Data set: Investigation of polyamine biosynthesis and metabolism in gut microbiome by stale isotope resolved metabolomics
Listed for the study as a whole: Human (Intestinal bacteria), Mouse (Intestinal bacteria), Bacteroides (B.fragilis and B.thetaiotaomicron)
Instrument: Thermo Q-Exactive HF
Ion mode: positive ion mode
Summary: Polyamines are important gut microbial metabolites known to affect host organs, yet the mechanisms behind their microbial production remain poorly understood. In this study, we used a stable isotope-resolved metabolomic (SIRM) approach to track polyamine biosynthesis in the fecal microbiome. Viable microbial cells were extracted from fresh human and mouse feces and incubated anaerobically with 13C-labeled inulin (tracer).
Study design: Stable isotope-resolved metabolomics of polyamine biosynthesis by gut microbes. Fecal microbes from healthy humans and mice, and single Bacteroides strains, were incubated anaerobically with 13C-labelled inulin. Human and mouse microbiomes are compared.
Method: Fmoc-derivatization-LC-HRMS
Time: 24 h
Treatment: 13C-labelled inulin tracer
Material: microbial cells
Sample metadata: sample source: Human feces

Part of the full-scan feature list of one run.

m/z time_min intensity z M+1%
130.966 20.52 8.5e5 - -
85.065 20.52 8.2e5 1 6
87.081 20.52 8.1e5 1 5
137.132 20.52 8.0e5 - -
83.086 20.52 8.0e5 1 9
139.112 20.52 7.4e5 1 10
93.070 20.52 7.1e5 - -
143.143 20.52 6.4e5 1 11
205.086 20.52 5.8e5 1 15
143.959 20.52 5.5e5 - -
111.117 20.52 5.3e5 - -
105.053 20.52 5.1e5 - -
127.112 20.52 4.7e5 - -
95.086 20.52 4.7e5 1 8
299.061 20.53 2.8e6 - -
135.117 20.53 1.9e6 1 11
371.101 20.53 1.8e6 1 28
121.101 20.53 1.4e6 1 10
279.159 20.53 1.3e6 1 20
171.149 20.53 1.1e6 1 10
114.092 20.53 1.1e6 1 8
106.992 20.53 9.7e5 - -
176.972 20.53 7.2e5 - -
298.081 20.53 6.7e5 - -
140.951 20.53 6.4e5 - -
176.013 20.53 5.2e5 - -
299.079 20.53 4.8e5 1 16
224.063 20.53 7.2e5 1 8
300.060 20.53 5.9e5 - -
136.021 20.54 7.5e5 - -
89.060 20.66 2.6e6 - -
91.039 20.66 1.8e6 - -
81.070 20.66 1.7e6 - -
114.092 20.66 1.1e6 - -
99.513 20.66 1.1e6 - -
131.162 20.66 1.0e6 - -
111.117 20.66 5.4e5 - -
176.972 20.66 5.1e5 - -
143.959 20.66 5.1e5 - -
85.065 20.68 6.3e5 - -
299.061 20.68 2.4e6 - -
130.966 20.68 6.6e5 - -
281.050 20.73 9.5e5 - -
104.050 20.76 2.0e6 - -
99.081 20.76 1.8e6 - -
89.060 20.76 9.4e5 - -
101.096 20.77 1.3e6 - -
129.127 20.77 6.4e5 - -
176.972 20.77 6.1e5 - -
91.039 20.78 2.1e6 - -
115.964 20.78 1.2e6 1 2
130.008 20.78 9.7e5 1 4
87.081 20.78 9.1e5 - -
106.992 20.78 8.5e5 - -
130.966 20.78 8.1e5 - -
93.070 20.78 7.6e5 1 8
140.951 20.78 6.0e5 - -
116.972 20.78 5.4e5 - -
281.050 20.80 1.5e6 - -
194.966 21.36 7.8e5 - -
106.992 21.37 1.7e6 - -
130.008 21.37 1.7e6 - -
140.951 21.37 8.8e5 - -
176.013 21.37 8.7e5 - -
130.966 21.37 6.0e5 - -
176.972 21.37 5.5e5 - -
125.003 21.37 5.0e5 - -
297.082 21.37 2.7e6 - -
299.061 21.37 2.0e6 - -
153.127 21.37 1.4e6 - -
135.117 21.37 1.3e6 1 11
371.101 21.37 1.3e6 1 27
121.101 21.37 1.0e6 1 8
279.159 21.37 1.0e6 1 15
171.149 21.37 9.4e5 1 8
114.091 21.37 7.9e5 - -
136.021 21.37 6.4e5 - -
137.132 21.37 5.6e5 - -
281.051 21.37 5.5e5 - -
139.112 21.37 5.4e5 - -
298.081 21.37 4.8e5 - -
121.101 21.44 9.1e5 - -
176.013 21.44 8.3e5 - -
114.091 21.44 7.2e5 - -
106.992 21.50 1.3e6 - -
140.951 21.50 6.5e5 - -
136.021 21.50 6.4e5 - -
87.081 21.51 7.0e5 - -
176.013 21.51 6.9e5 - -
101.096 21.51 1.2e6 - -
79.055 21.53 2.3e6 1 7
81.070 21.53 2.5e6 1 7
91.039 21.53 2.4e6 - -
101.096 21.53 1.8e6 1 6
279.159 21.53 1.8e6 1 21
99.512 21.53 1.8e6 - -
115.112 21.53 1.3e6 - -
129.127 21.53 1.0e6 - -
136.021 21.53 1.0e6 - -
93.070 21.53 1.0e6 1 7
